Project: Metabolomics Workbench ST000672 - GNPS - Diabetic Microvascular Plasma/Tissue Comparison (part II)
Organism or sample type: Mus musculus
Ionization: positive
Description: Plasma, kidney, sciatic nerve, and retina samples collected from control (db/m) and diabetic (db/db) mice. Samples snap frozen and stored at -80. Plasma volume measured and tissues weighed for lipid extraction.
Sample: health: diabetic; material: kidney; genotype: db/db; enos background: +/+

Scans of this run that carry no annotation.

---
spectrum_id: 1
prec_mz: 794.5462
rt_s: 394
mz_array: [86.0983,125.0002,184.0732,185.0761,186.0777,653.5391,792.0602]
intensity_array: [2,7,100,49,23,9,11]

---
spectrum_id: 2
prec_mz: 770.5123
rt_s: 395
mz_array: [184.0734,185.0771,186.0784,601.5189,627.5236,628.5301,629.5367,727.4658,768.1174]
intensity_array: [92,27,14,24,19,18,100,7,5]

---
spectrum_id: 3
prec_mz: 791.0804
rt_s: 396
mz_array: [184.0732,185.0799,339.2977,605.5269,605.5483,606.5531,649.4935,649.5217,650.5230,731.4873,732.5139,766.5975,772.5359,788.5287]
intensity_array: [48,3,4,5,21,48,7,32,100,5,6,3,7,4]

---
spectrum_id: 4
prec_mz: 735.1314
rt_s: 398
mz_array: [86.0981,125.0006,184.0732,185.0755,496.3389,732.2256,733.2213]
intensity_array: [3,8,100,17,2,2,4]

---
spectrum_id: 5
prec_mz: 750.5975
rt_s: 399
mz_array: [361.2736,364.2610,386.2775,387.2879,390.2763,609.5222]
intensity_array: [12,6,3,16,9,100]

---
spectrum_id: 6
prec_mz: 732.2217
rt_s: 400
mz_array: [184.0728,185.0773,589.5182,590.5201,591.5204]
intensity_array: [100,5,6,20,53]

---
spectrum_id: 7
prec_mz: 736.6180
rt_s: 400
mz_array: [86.0981,125.0001,184.0730,185.0760,186.0775,734.2207]
intensity_array: [2,7,100,54,28,10]

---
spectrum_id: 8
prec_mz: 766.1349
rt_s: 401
mz_array: [184.0729,339.2886,341.3048,625.5159]
intensity_array: [32,2,6,100]

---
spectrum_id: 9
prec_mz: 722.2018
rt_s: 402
mz_array: [164.0036,170.0597,184.0716,359.2665,551.4921,552.4824,552.5068,553.5082,579.5273,580.5389,581.5037,581.5411,679.4410,679.4692]
intensity_array: [5,10,9,8,12,6,57,100,5,6,8,13,5,6]

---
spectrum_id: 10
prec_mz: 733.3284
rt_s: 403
mz_array: [124.9995,184.0728,185.0753,590.5228,591.5240,592.5292]
intensity_array: [3,100,8,6,10,21]

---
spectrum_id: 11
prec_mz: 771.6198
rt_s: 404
mz_array: [184.0726,185.0758,186.0784,577.5153,599.4979,628.5352,629.5403,630.5398,723.4922,724.4905,760.5806,761.5820,762.5850,763.5986]
intensity_array: [77,20,13,3,10,11,9,56,13,4,100,28,4,3]

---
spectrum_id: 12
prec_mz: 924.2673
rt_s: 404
mz_array: [281.0516,341.0219,355.0706,371.0994,429.0788,429.1079,445.1043,445.1226,503.0932,627.5081,792.6727,889.2271,889.2545,924.2647]
intensity_array: [5,9,11,17,13,4,5,5,3,4,10,2,4,100]

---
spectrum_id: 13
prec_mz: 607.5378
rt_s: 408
mz_array: [309.2412,310.2445,311.2566,312.2605,335.2590,336.2619,337.2746,338.2778,339.2903,340.2947,572.4744,590.4843]
intensity_array: [5,5,7,9,5,6,7,9,3,4,100,39]

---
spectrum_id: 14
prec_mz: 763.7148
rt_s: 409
mz_array: [124.9996,184.0736,185.0765,186.0779,187.0806,378.2745,379.2799,385.2738,386.2762,622.5248,760.5807,761.1569]
intensity_array: [3,100,45,36,5,8,6,14,18,9,2,6]

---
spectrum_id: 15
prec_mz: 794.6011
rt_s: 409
mz_array: [184.0735,651.5322,652.5361,653.5394,792.0577,794.5941]
intensity_array: [27,5,9,61,2,100]

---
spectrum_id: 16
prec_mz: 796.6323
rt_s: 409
mz_array: [184.0733,185.0760,186.0777,198.0893,627.5327,653.5406,654.5457,655.5495,794.0576]
intensity_array: [100,25,9,11,8,17,13,68,5]

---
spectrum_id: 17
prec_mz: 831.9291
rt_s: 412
mz_array: [184.0735,603.5334,648.5683,649.4952,744.5491,744.5800,773.5052,786.5918,786.6235,810.5999,810.6392,811.5558,811.6044,812.6057]
intensity_array: [78,64,11,17,45,26,17,12,14,100,5,12,64,38]

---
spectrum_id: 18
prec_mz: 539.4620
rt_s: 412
mz_array: [264.2674,265.2717,281.0475,282.0504,283.0482,283.2753,284.0501,285.2395,418.0371,503.5028,506.1046,521.4580,521.5092,522.1375]
intensity_array: [36,46,10,24,29,8,23,12,16,12,34,19,100,22]

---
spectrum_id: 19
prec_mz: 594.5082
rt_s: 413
mz_array: [161.1347,261.2225,297.2411,299.2553,309.2385,311.2571,323.2556,325.2704,335.2552,337.2732,559.4685,576.5710,577.4753,594.5063]
intensity_array: [2,3,12,15,12,9,5,21,14,18,100,3,24,58]

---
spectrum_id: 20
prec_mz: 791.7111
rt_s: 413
mz_array: [184.0730,185.0735,186.0767,282.2783,593.5673,606.5519,610.5726,611.5749,628.5834,629.5894,650.5223,651.5284,748.5041,786.5950]
intensity_array: [9,4,5,4,10,14,12,59,16,100,26,8,10,9]

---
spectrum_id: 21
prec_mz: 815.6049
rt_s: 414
mz_array: [184.0726,185.0779,186.0768,187.0790,188.0825,630.5486,674.4962,674.5294,756.5010,772.4946,786.5974,810.5825,810.6191,815.6108]
intensity_array: [12,4,4,1,1,1,1,1,1,2,1,1,1,100]

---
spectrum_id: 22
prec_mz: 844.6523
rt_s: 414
mz_array: [184.0722,659.5906,703.5615,786.5969]
intensity_array: [12,2,8,100]

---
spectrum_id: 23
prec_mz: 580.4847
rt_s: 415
mz_array: [149.1313,215.1757,233.1921,239.2378,307.2263,311.2493,313.2748,339.2841,339.3107,545.4532,545.4897,563.4667,580.4919]
intensity_array: [4,4,12,5,15,3,100,8,3,76,5,18,61]

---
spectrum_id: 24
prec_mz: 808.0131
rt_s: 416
mz_array: [184.0731,185.0766,186.0797,603.5311,625.4980,625.5225,749.5116,786.5922,786.7458,787.5979,788.5924,788.6196,789.6027,790.5879]
intensity_array: [90,19,4,5,8,9,34,54,5,100,25,10,5,4]

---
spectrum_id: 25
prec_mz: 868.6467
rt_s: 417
mz_array: [184.0740,627.5338,628.5367,768.5475,769.5550,808.5051,810.5988,868.6525]
intensity_array: [11,3,9,3,11,3,100,25]

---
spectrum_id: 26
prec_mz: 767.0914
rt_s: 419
mz_array: [184.0705,185.0769,341.2993,466.2903,526.3213,603.5347,625.5190,626.5186,627.5296,628.5503,748.5767,750.5407,765.1538]
intensity_array: [30,2,8,3,2,10,19,41,100,5,4,5,3]

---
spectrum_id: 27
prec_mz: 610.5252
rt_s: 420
mz_array: [282.2779,311.2579,312.2610,313.2632,337.2742,338.2778,339.2792,340.2869,575.4904,593.5044,610.5297]
intensity_array: [4,14,26,17,16,28,21,2,100,26,76]

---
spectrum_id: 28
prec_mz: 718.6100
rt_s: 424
mz_array: [125.0001,184.0731,478.3287,577.5151,603.5343]
intensity_array: [2,100,3,56,3]

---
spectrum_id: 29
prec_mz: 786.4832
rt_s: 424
mz_array: [86.0980,125.0001,166.0626,184.0727,184.8576,184.9628,185.0655,185.1679,502.3261,506.3575,524.3685,603.5314,784.0897]
intensity_array: [5,12,3,100,7,6,5,5,4,3,8,5,24]

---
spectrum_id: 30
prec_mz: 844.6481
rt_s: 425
mz_array: [184.0731,786.5970,844.6484]
intensity_array: [12,100,21]

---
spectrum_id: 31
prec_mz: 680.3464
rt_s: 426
mz_array: [88.1124,539.5213,607.3574,662.6140,663.4567]
intensity_array: [10,6,43,32,100]

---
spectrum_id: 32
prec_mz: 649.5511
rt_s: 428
mz_array: [59.0634,379.2771,508.5084,631.6011,632.4992,649.5463]
intensity_array: [24,1,1,3,3,100]

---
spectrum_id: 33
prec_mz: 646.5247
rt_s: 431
mz_array: [262.2531,280.2614,299.2551,301.2630,325.2739,337.2723,349.2701,351.2822,361.2747,387.2762,610.5923,611.4962,628.5983,629.5137]
intensity_array: [36,5,5,4,13,11,10,6,6,5,7,24,100,53]

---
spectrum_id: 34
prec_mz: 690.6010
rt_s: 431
mz_array: [55.0645,100.1140,184.0709,318.1948,319.1982,320.1869,549.4857,549.5117,575.4969,575.5256,630.4274,630.4518,673.4901,690.5975]
intensity_array: [2,26,7,2,3,4,2,1,13,2,2,2,4,100]

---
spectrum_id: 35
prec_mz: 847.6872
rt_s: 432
mz_array: [184.0733,197.0815,706.5904,706.6412,746.6022,760.5850,788.6118,789.6126,789.6506,812.6475,821.6101,830.6389,830.6766,847.6811]
intensity_array: [25,1,2,1,3,14,2,12,1,2,1,1,1,100]

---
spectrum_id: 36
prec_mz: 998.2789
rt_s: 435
mz_array: [281.0538,341.0168,355.0688,371.1021,429.0860,445.1137,573.4865,608.5252,639.6182,656.6084,657.6185,963.2529,981.7256,998.2861]
intensity_array: [7,8,19,15,9,10,11,11,6,12,27,12,38,100]

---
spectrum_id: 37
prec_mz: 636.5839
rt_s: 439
mz_array: [335.2578,336.2603,337.2725,338.2775,339.2819,340.2929,341.2952,599.5031,600.5063,601.5083,619.5198]
intensity_array: [2,5,11,15,14,6,5,2,3,100,44]

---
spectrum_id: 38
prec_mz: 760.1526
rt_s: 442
mz_array: [184.0733,185.0764]
intensity_array: [100,4]

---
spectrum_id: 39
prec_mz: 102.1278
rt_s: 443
mz_array: [57.0727,58.0682,60.0481,60.0850,74.0978,102.1299]
intensity_array: [1,3,36,32,2,100]

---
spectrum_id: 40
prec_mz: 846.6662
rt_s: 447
mz_array: [184.0731,684.6398,705.5778,788.6114,846.6635]
intensity_array: [12,3,3,100,22]

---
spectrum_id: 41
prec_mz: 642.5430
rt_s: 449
mz_array: [183.1181,199.1485,201.1600,213.1642,227.1809,269.2263,293.2268,311.2353,313.2699,314.2774,329.2448,385.2696,607.5043,625.5157]
intensity_array: [5,5,4,5,7,4,18,36,11,8,6,35,36,100]

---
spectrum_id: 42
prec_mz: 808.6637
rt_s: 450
mz_array: [184.0731,185.0754,186.0793,262.2528,610.5898,625.5176,625.5679,628.6002,646.6116,749.5109,749.5574,788.6128,790.6517,808.6672]
intensity_array: [34,8,4,18,9,3,4,33,4,5,5,3,75,100]

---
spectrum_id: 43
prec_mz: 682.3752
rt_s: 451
mz_array: [88.1157,89.1138,282.2826,337.2714,497.2698,549.4871,552.3292,553.3208,609.3925,646.6088,664.4565,664.6121,664.6337,665.4618]
intensity_array: [9,7,11,14,28,8,16,29,36,15,30,23,24,100]

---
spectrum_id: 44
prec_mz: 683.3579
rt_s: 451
mz_array: [264.2628,282.2748,283.2716,293.2278,339.2878,385.2676,615.4585,615.5075,649.5156,664.6074,665.6154,665.6467,666.4351,666.4602]
intensity_array: [13,14,17,18,70,16,15,15,37,16,89,21,16,100]

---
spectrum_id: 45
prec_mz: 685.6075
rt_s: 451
mz_array: [121.1011,135.1166,227.1769,265.2504,293.2253,294.2283,311.2356,312.2390,339.2878,340.2917,385.2719,386.2747,650.5172,668.5286]
intensity_array: [2,2,4,3,8,9,13,14,100,95,15,21,72,46]

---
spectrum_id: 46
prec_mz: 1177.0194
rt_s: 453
mz_array: [311.2575,313.2730,337.2742,339.2879,549.4847,567.4894,575.5005,584.5226,593.5123,610.5377,1177.0348]
intensity_array: [6,14,10,4,28,4,33,20,8,100,10]

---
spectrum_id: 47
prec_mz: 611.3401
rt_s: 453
mz_array: [245.2263,263.2366,264.2405,311.2578,312.2618,313.2728,314.2763,337.2725,338.2764,339.2892,340.2924,575.5016,576.5035,594.5145]
intensity_array: [2,6,5,14,14,67,61,50,53,15,18,14,100,13]

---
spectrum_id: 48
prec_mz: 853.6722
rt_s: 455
mz_array: [184.0730,670.6084,766.5849,794.5052,794.5950,795.5883,814.5969,853.6701]
intensity_array: [1,11,1,1,17,1,1,100]

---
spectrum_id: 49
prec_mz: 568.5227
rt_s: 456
mz_array: [235.1993,266.2861,268.3001,284.2957,285.2428,309.2451,311.2598,313.2728,337.2721,533.4918,550.4855,550.5539,551.5000,551.5695]
intensity_array: [3,7,2,19,3,17,23,3,10,100,3,76,40,4]

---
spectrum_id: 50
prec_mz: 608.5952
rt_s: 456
mz_array: [309.2390,311.2590,313.2707,337.2735,339.2939,440.2046,495.2573,496.2696,552.3333,573.4855,573.5565,591.5074,591.5694,608.6020]
intensity_array: [7,26,15,32,8,9,10,9,22,100,6,24,28,23]

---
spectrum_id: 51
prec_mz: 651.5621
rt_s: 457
mz_array: [59.0640,264.2402,351.2495,352.2569,353.2681,354.2728,379.2833,380.2875,381.2975,382.3076,573.4832,574.4885,633.5121,634.5139]
intensity_array: [95,8,11,13,66,67,64,81,14,18,10,100,9,24]

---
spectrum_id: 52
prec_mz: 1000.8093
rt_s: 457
mz_array: [149.0269,167.0339,279.1589,313.2762,337.2698,391.2845,575.5021,593.5052,610.5400,622.6073,649.4994,788.6152,820.6895,982.7399]
intensity_array: [8,5,9,11,10,73,100,11,96,10,9,5,8,10]

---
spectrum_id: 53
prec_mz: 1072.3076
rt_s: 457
mz_array: [266.9986,281.0506,341.0183,355.0681,371.0995,415.0371,429.0896,445.1177,503.1066,519.1377,577.1337,1021.2437,1037.2607,1072.3021]
intensity_array: [2,5,7,18,17,1,12,11,5,3,1,2,13,100]

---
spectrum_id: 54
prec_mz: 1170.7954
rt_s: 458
mz_array: [282.2800,666.6375,666.6888,684.6476,846.6944,1008.7385,1170.8002]
intensity_array: [3,19,2,100,6,10,92]

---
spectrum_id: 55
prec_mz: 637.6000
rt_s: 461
mz_array: [263.2376,264.2409,265.2531,337.2735,338.2774,339.2893,340.2926,528.4850,601.5171,602.5192,620.5292]
intensity_array: [4,3,2,35,38,38,41,3,4,100,24]

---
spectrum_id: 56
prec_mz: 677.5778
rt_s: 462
mz_array: [59.0638,263.2382,264.2403,379.2836,380.2870,381.2934,526.4667,579.5381,599.4954,600.5054,660.5269,675.4135,677.5705]
intensity_array: [14,1,1,10,13,1,1,1,1,8,7,1,100]

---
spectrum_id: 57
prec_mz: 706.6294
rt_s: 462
mz_array: [88.0769,88.0838,88.1139,100.1132,184.0738,185.0756,282.2852,313.2784,314.2820,315.2768,565.5559,671.5386,689.6066,689.6505]
intensity_array: [6,4,100,3,26,3,3,4,3,5,76,7,5,4]

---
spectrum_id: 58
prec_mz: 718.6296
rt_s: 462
mz_array: [83.0872,100.1133,184.0752,319.1937,320.1971,321.1980,321.2134,322.2099,375.2225,376.2300,577.5163,603.5372,658.4736,718.6299]
intensity_array: [2,25,3,3,2,1,1,1,1,1,5,3,8,100]

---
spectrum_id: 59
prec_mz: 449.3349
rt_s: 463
mz_array: [59.0638,59.0890,149.1320,162.9377,162.9485,410.2995,419.3156,419.3368,449.3387]
intensity_array: [55,2,2,1,1,4,7,4,100]

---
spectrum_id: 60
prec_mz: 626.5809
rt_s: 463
mz_array: [262.2531,280.2630,325.2696,326.2785,327.2798,328.2933,338.2778,339.2883,340.2932,341.2996,355.2817,591.5242,608.5619,626.5754]
intensity_array: [17,3,2,5,7,3,3,4,6,2,2,31,3,100]
